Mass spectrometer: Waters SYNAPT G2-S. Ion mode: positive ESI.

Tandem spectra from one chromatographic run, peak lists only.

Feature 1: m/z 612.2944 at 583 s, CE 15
S (over 30%):
612.2985, 266.9986, 357.0692, 282.0526
M (5 to 30%):
355.0748, 401.9867, 400.9824, 527.2907, 238.1149, 564.0749, 309.1535, 223.0832, 252.9751, 356.0619, 160.8995, 281.0494, 357.0608, 139.0875, 386.9510, 308.1588, 461.1440, 176.8785, 185.8762, 209.1008, 354.1881, 228.1359, 170.1199, 268.9927, 458.2202, 559.4823, 270.9767, 347.7459, 151.0410, 195.1180, 286.1446, 133.0837

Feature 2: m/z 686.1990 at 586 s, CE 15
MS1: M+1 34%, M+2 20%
S (over 30%):
343.0181, 341.0152, 342.0181, 356.0681, 431.0901, 430.0885, 357.0704, 147.0648
M (5 to 30%):
429.0898, 221.0874, 355.0725, 207.0295, 324.9886, 283.0532, 207.0356, 342.0092, 266.9949, 225.0424, 281.0500, 432.0894, 222.0815, 269.9955, 267.0019, 270.0040, 430.0789, 150.0459, 148.0695, 222.0939, 268.0029, 431.0795, 149.0464, 432.0783, 208.0320, 358.0717, 401.9835, 360.0345

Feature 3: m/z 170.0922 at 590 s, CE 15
S (over 30%):
125.0745, 124.0878, 138.9509, 110.0947, 115.0015, 170.0897, 138.0883

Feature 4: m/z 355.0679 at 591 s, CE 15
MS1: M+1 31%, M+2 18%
S (over 30%):
266.9977, 133.0622, 250.9635, 252.9608, 350.1008, 250.9720, 114.0533, 119.0504, 135.0900, 341.0225, 222.0476, 326.9622, 117.0699, 257.1664
M (5 to 30%):
341.0142, 269.9774, 247.8681, 251.9666, 171.0705, 231.0466, 269.9909, 324.1671, 238.8220, 209.1149, 173.1061, 213.0818, 205.0718, 268.9922, 135.1160, 246.2368, 285.0054, 287.0154, 294.9410, 154.0909, 161.0699, 163.1240

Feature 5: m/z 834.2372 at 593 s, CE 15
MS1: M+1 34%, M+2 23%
S (over 30%):
355.0695, 281.0522, 282.0502, 356.0716, 221.0847, 266.9985, 281.0462, 357.0678
M (5 to 30%):
283.0469, 222.0829, 207.0332, 149.0447, 343.0142, 147.0654, 358.0639, 341.0182, 341.0262, 223.0837, 357.0599, 429.0820, 417.0393, 834.2427, 268.0037, 402.9726, 148.0687, 342.0106, 296.1019, 268.9924, 415.0331, 503.1004, 400.9835, 342.0214, 786.6576, 430.0880, 359.0662, 401.9818

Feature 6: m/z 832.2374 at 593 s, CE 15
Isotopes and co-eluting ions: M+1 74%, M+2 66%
S (over 30%):
355.0686, 281.0501, 221.0839
M (5 to 30%):
341.0197, 356.0717, 357.0689, 282.0506, 266.9966, 147.0656, 222.0839, 207.0302, 326.9681, 429.0864, 415.0307, 416.0370, 415.0406, 832.2291, 207.0350, 342.0209, 149.0445, 283.0464, 267.0045, 223.0823, 503.1069
W (up to 5%):
295.1051, 343.0145, 268.9964, 401.9870, 430.0872, 268.0019, 504.1122, 460.9482, 208.0365, 327.9570, 431.0866, 402.9791

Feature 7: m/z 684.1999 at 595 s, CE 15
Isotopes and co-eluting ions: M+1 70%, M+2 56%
S (over 30%):
341.0167, 429.0876, 207.0331, 355.0690, 342.0180, 267.0003, 430.0875
M (5 to 30%):
281.0515, 221.0816, 356.0704, 149.0460, 221.0880, 147.0660, 400.9858, 343.0090, 222.0843, 431.0865, 343.0193, 324.9822, 208.0333, 282.0532, 344.0148, 400.9770, 359.0302, 281.0586, 223.0814, 432.0862
W (up to 5%):
431.0769, 325.9883, 357.0690, 671.0192, 148.0721, 285.0125, 351.1762, 225.0435, 209.0145

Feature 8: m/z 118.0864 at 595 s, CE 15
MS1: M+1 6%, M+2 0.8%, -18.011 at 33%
S (over 30%):
100.0758, 118.0830

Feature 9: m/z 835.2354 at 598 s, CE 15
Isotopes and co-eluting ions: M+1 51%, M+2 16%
S (over 30%):
356.0684, 282.0511, 357.0656, 221.0859, 355.0681, 281.0506, 358.0702, 283.0488, 147.0658, 267.0008, 341.0174
M (5 to 30%):
356.0763, 343.0135, 222.0851, 835.2469, 268.0002, 430.0884, 266.9953, 207.0325, 357.0772, 778.6138, 208.0371, 342.0136, 148.0662, 505.0936, 223.0826, 344.0162, 326.9647, 431.0874, 355.0780, 387.1899, 268.9947, 377.0359, 345.0144, 123.1170, 708.2838

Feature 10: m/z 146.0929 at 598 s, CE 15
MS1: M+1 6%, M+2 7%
S (over 30%):
132.0670, 102.0543, 104.0704, 110.0620, 146.0920

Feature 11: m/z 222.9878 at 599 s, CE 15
S (over 30%):
179.9939, 205.9891, 192.9821, 156.0795, 156.9640, 208.0344, 180.9975, 152.0690, 176.0717, 191.0035, 166.1101, 189.1080, 122.0932, 180.1001, 137.0614
M (5 to 30%):
133.0131, 140.9670, 131.0744, 210.1350, 207.1490, 208.1221, 119.0613, 138.9509, 208.1331, 118.9999, 120.0544, 159.1764, 211.1212, 180.1047

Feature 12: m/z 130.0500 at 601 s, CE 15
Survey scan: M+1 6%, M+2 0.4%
S (over 30%):
130.0503
M (5 to 30%):
116.3805

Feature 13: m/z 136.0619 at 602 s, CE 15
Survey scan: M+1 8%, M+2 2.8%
S (over 30%):
119.0348

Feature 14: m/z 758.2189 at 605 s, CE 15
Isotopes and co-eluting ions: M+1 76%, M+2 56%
S (over 30%):
281.0507, 341.0166, 221.0852, 147.0653, 282.0517
M (5 to 30%):
326.9628, 355.0700, 429.0854, 503.1054, 342.0188, 149.0449, 207.0344, 184.0749, 283.0491, 758.2140, 266.9992, 415.0383, 416.0339, 356.0735, 343.0146, 326.9710, 324.9865, 430.0919, 222.9902, 295.1022
W (up to 5%):
207.0291, 265.0201, 267.0045, 328.9634, 506.1075, 545.0405, 429.0968, 356.0649, 222.0860, 504.1018, 148.0683

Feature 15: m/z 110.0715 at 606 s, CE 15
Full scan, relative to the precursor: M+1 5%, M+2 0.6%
S (over 30%):
100.1331, 110.0726

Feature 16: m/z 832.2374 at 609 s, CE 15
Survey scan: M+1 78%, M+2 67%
S (over 30%):
355.0700, 281.0511, 221.0844, 341.0175
M (5 to 30%):
267.0000, 357.0684, 356.0741, 147.0649, 282.0496, 356.0648, 207.0311, 400.9896, 832.2464, 267.9987, 429.0934, 326.9694, 430.0888, 327.9645, 222.0860, 283.0514, 429.0847, 832.2294, 326.9597, 400.9774
W (up to 5%):
415.0287, 401.9863, 415.0449, 342.0194, 416.0319, 149.0436, 358.0674, 223.0900, 265.0195, 402.9839, 342.0117, 225.0450

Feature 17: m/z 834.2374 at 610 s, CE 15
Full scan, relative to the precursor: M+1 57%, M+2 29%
S (over 30%):
355.0686, 281.0498, 356.0717, 221.0856, 266.9995, 357.0654
M (5 to 30%):
283.0490, 341.0144, 147.0642, 341.0219, 327.9649, 342.0129, 343.0201, 326.9678, 282.0481, 207.0325, 356.0617, 402.9800, 357.0763, 834.2318, 267.9939, 282.0566, 431.0844, 326.9821, 417.0295, 430.0844, 415.0358, 268.9992, 222.0843, 429.0894, 358.0647, 223.0830, 503.1012, 429.0817, 268.0064, 580.1276

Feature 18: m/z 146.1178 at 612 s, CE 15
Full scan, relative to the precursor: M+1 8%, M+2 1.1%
S (over 30%):
146.1170, 104.1063
M (5 to 30%):
131.0594, 110.0573, 132.0043

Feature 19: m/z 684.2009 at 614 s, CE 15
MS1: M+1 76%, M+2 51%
S (over 30%):
341.0175, 221.0846, 355.0694, 429.0891, 207.0324, 342.0174, 343.0150, 147.0658
M (5 to 30%):
267.0011, 430.0881, 324.9879, 431.0860, 281.0493, 267.9996, 356.0677, 400.9825, 684.2000, 282.0493, 283.0485, 222.0827, 357.0638, 208.0360, 281.0549, 209.0339, 360.0294, 359.0334, 149.0464
W (up to 5%):
325.9908, 359.0208, 295.1030, 223.0632, 401.9892, 430.1021, 149.0416, 357.0709, 223.0838

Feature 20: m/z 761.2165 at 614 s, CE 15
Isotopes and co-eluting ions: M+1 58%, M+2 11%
S (over 30%):
281.0498, 283.0491, 431.0822, 282.0534, 221.0855, 208.0348, 147.0647, 343.0164, 207.0318, 341.0179, 342.0178
M (5 to 30%):
344.0208, 415.0365, 505.1056, 148.0663, 326.9617, 184.0723, 327.9648, 357.0614, 341.0110, 223.0804, 284.0536, 184.0780, 240.7408, 417.0258, 149.0450, 429.0890, 503.1115, 267.0034, 432.0935, 761.2205, 504.1107, 506.1005, 356.0697, 416.0390, 507.1040

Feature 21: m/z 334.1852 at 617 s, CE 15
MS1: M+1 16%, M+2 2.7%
S (over 30%):
137.0593, 334.1891, 109.0628, 155.0703, 215.0946, 137.0632
M (5 to 30%):
127.0743, 154.0885, 144.1059, 316.0144, 241.2677, 240.2685, 226.1054, 109.0673, 119.0504, 221.0777, 292.2194, 241.2791, 111.0415, 148.1007, 234.1506, 283.1047, 113.0612, 147.1030, 279.0918, 224.0583, 254.1491, 137.1227, 187.0310, 138.0636, 219.0934, 227.1291, 245.0902, 191.1408, 253.0797, 291.1922

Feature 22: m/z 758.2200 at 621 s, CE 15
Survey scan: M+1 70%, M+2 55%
S (over 30%):
281.0510, 341.0163
M (5 to 30%):
282.0520, 221.0845, 147.0661, 429.0870, 415.0354, 266.9998, 326.9660, 207.0324, 283.0507, 355.0697, 342.0172, 356.0717, 758.2183, 184.0733, 343.0149, 503.0991, 416.0361, 431.0875, 430.0871, 327.9676
W (up to 5%):
265.0208, 357.0632, 324.9865, 503.1104, 504.1049, 504.1141, 222.0849, 208.0311, 149.0470, 417.0291, 149.0416, 267.9992, 223.0790, 475.0021

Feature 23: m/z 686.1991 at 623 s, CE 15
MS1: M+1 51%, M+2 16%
S (over 30%):
221.0854, 342.0158, 343.0156, 341.0193, 431.0893, 147.0647, 430.0890, 356.0692, 341.0112, 344.0130, 207.0354, 357.0700, 429.0906, 355.0693
M (5 to 30%):
222.0872, 686.2029, 267.0023, 209.0295, 149.0436, 401.9872, 281.0479, 267.9967, 282.0527, 282.0465, 342.0237, 355.0755, 324.9884, 326.9831, 360.0262, 208.0329, 445.3417, 268.9933, 360.0344, 433.0922, 343.0019, 223.0744

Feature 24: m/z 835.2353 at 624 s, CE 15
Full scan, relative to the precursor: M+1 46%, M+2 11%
S (over 30%):
355.0709, 357.0702, 283.0490, 282.0492, 356.0742, 281.0552, 223.0830, 221.0841, 268.9952, 281.0488
M (5 to 30%):
267.0007, 835.2383, 356.0648, 359.0667, 417.0353, 341.0135, 207.0320, 341.0226, 358.0634, 342.0197, 222.0845, 430.0815, 283.0424, 268.0010, 148.0698, 415.0355, 343.0104, 266.0155, 402.9774, 326.9653, 419.0226, 796.9105, 505.1013, 179.1057, 344.0128, 358.0733

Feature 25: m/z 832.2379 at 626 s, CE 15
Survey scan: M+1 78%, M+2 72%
S (over 30%):
355.0687, 281.0508, 221.0838, 266.9988
M (5 to 30%):
147.0659, 356.0682, 341.0177, 326.9641, 357.0616, 282.0501, 283.0485, 268.0002, 342.0175, 429.0878, 832.2455, 415.0381, 356.0781, 222.0840, 207.0320, 357.0716, 400.9835, 416.0359, 149.0438
W (up to 5%):
358.0621, 299.0628, 343.0168, 832.2257, 755.3522, 503.1066, 208.0329, 285.0092, 225.0424, 505.0992, 149.0655, 295.1062, 282.0579

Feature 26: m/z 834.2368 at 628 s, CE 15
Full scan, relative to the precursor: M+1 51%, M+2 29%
S (over 30%):
355.0687, 356.0727, 281.0496, 221.0855, 282.0502, 283.0509
M (5 to 30%):
341.0166, 357.0615, 222.0853, 207.0324, 834.2421, 147.0663, 281.0545, 326.9623, 266.9964, 267.9973, 268.9955, 358.0677, 149.0468, 344.0182, 208.0377, 356.0630, 267.0048, 343.0155, 148.0679, 357.0711, 832.2379, 417.0325, 430.0850, 342.0128, 342.0248, 221.0779, 415.0361, 828.2522, 284.0432, 431.0822

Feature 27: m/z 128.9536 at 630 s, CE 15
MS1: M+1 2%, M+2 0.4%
S (over 30%):
114.5515, 114.6692

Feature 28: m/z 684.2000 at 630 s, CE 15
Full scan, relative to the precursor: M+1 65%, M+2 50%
S (over 30%):
341.0164, 429.0895, 342.0186, 355.0713, 207.0331, 221.0821, 343.0127, 267.0005
M (5 to 30%):
147.0634, 281.0517, 430.0823, 401.9854, 324.9887, 222.0870, 684.1971, 356.0735, 430.0916, 357.0659, 282.0479, 149.0447, 150.0450, 400.9896, 325.9819, 431.0914, 355.0599, 223.0825, 431.0800, 432.0856, 268.0054, 283.0474, 359.0258, 267.9975, 225.0459
W (up to 5%):
296.1045, 285.0049, 605.4235

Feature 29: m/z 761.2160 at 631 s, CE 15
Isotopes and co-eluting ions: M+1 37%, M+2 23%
S (over 30%):
281.0506, 282.0508, 283.0452, 341.0194, 343.0211, 281.0454, 147.0654, 221.0877
M (5 to 30%):
284.0502, 207.0312, 344.0178, 342.0165, 221.0790, 341.0109, 268.9987, 343.0122, 761.2209, 415.0311, 505.1158, 223.0816, 417.0288, 209.0321, 326.9639, 355.0724, 551.6192, 430.0919, 418.0423, 432.0873, 416.0333, 267.0122, 505.0983, 224.0867, 184.0743, 326.9867, 417.0439, 150.0448

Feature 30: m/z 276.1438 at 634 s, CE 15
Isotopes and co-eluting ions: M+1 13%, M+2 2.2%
S (over 30%):
221.0186, 104.1076
M (5 to 30%):
201.0480, 276.1445, 144.1040
W (up to 5%):
115.0384, 144.0996, 176.9922, 145.1053, 197.8625, 128.0630, 202.0511, 183.0385, 183.0330, 110.9991, 129.0800, 199.0597, 173.0515, 127.0571, 264.1027, 128.9553

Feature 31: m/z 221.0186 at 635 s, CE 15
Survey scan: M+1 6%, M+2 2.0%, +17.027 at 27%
S (over 30%):
162.0652, 212.1075, 145.0659, 208.1947, 178.9969, 138.9559, 207.0352, 200.9653, 165.1381, 137.0952, 159.0878, 208.1380, 210.0079
M (5 to 30%):
120.0843, 165.0721, 191.0021, 189.0796, 221.0207, 109.0501, 127.0538, 205.1272, 131.0842

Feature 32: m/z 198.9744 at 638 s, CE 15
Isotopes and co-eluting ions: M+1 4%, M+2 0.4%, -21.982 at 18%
S (over 30%):
113.1062, 183.9688, 182.0419, 158.9507, 198.9711, 166.0659, 186.0808, 125.9504, 168.0936, 156.0799, 156.9591, 184.0902

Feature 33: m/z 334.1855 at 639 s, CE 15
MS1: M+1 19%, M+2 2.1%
S (over 30%):
184.9655, 158.9500, 137.0587, 202.9756, 109.0652
M (5 to 30%):
262.0502, 140.9383, 166.9582, 241.2715, 265.0750, 160.9518, 144.0999, 198.0916, 106.0642, 334.1888, 223.1257, 221.0210, 249.9038, 113.0589, 144.9237, 191.0908, 199.2148, 264.1346, 167.9604, 202.9197, 191.0215, 225.0006, 104.1062, 244.0378, 318.1366, 145.0500, 217.0602, 280.0929, 119.0486, 322.8317, 323.2248

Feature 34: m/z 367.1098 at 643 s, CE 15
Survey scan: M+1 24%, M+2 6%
S (over 30%):
367.1094
M (5 to 30%):
241.1535, 324.1880, 268.2635, 128.9901, 326.9662, 184.9464, 209.9652, 141.0654, 229.7510, 349.0367, 352.1870, 298.9087, 324.3227
W (up to 5%):
167.1268, 252.0141, 173.0948, 221.0196, 154.9744, 191.0758, 195.1109, 306.0876, 124.9986, 242.1591, 296.9112, 207.9866, 226.1303, 228.9782, 327.9646, 361.3927, 196.0966, 287.8602, 154.9676, 306.2475, 326.0755, 198.9959

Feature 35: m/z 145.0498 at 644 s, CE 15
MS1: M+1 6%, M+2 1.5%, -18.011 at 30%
S (over 30%):
130.0659, 101.1812

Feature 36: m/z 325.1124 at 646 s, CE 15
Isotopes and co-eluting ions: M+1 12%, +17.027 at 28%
S (over 30%):
268.9752, 175.0013, 245.0663, 267.0481, 109.0305, 186.2222, 107.0065, 129.0730, 164.9233, 212.1310, 234.1316, 136.0597, 299.2581, 184.0898, 133.0737
M (5 to 30%):
179.9617, 302.1610, 104.9890, 187.2224, 135.0829, 154.0835, 166.0683, 216.9346, 235.1037, 224.0207, 281.1411, 321.1126, 268.1673, 103.0555, 112.0387, 104.9931, 152.0640, 191.0946, 268.9946, 177.0168, 309.1108

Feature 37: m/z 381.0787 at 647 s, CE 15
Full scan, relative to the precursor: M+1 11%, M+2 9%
S (over 30%):
326.9878, 128.9563, 198.1274, 324.1485, 154.0869, 227.1050, 342.0070, 267.0419, 136.0602, 180.9864, 105.1076, 201.1003, 287.1000, 207.0547, 277.1765, 346.8020, 261.0301, 340.8740, 128.9500, 261.0801, 321.1573, 323.9909, 202.8870

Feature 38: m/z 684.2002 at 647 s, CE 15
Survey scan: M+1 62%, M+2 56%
S (over 30%):
341.0176, 429.0876, 207.0320, 355.0685, 342.0175, 221.0853, 281.0520
M (5 to 30%):
267.0000, 147.0679, 430.0881, 684.2006, 324.9878, 400.9854, 343.0170, 356.0697, 222.0867, 221.0784, 208.0303, 431.0913, 223.0813, 265.0187, 147.0632
W (up to 5%):
357.0626, 295.1067, 208.0377, 209.0251, 225.0416, 359.0193, 326.9662, 325.9745, 325.9860, 149.0617, 266.9862, 429.4195, 431.0800, 511.8136

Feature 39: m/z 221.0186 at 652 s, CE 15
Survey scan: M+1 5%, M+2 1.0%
S (over 30%):
189.0902, 167.1570, 191.9989, 148.0746, 207.0314, 179.0804, 209.1956
M (5 to 30%):
167.1231, 207.1448, 208.1317, 157.1268, 151.0919, 176.1188, 209.0281, 133.0132, 181.9992, 120.9394, 175.9821, 165.1101, 136.0502, 196.9940, 208.0972, 151.1022, 157.9624, 156.9613, 104.0482, 162.0933, 190.9997, 101.1054, 178.1121, 154.9851, 159.0913, 131.0315, 169.1650, 210.0104

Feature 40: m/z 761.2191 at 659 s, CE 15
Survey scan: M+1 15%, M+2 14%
S (over 30%):
283.0491, 282.0525, 281.0507, 342.0169, 341.0152, 221.0826, 207.0332, 147.0648, 343.0152
M (5 to 30%):
284.0460, 357.0685, 149.0439, 326.9636, 284.0538, 327.9648, 416.0368, 355.0691, 417.0281, 209.0293, 269.0028, 417.0370, 505.1102, 504.1163, 223.0777, 268.9938, 761.2098, 416.0476, 222.0817, 148.0659, 646.8762, 222.0891, 128.9503, 431.0887, 504.1019, 506.1018, 199.8786
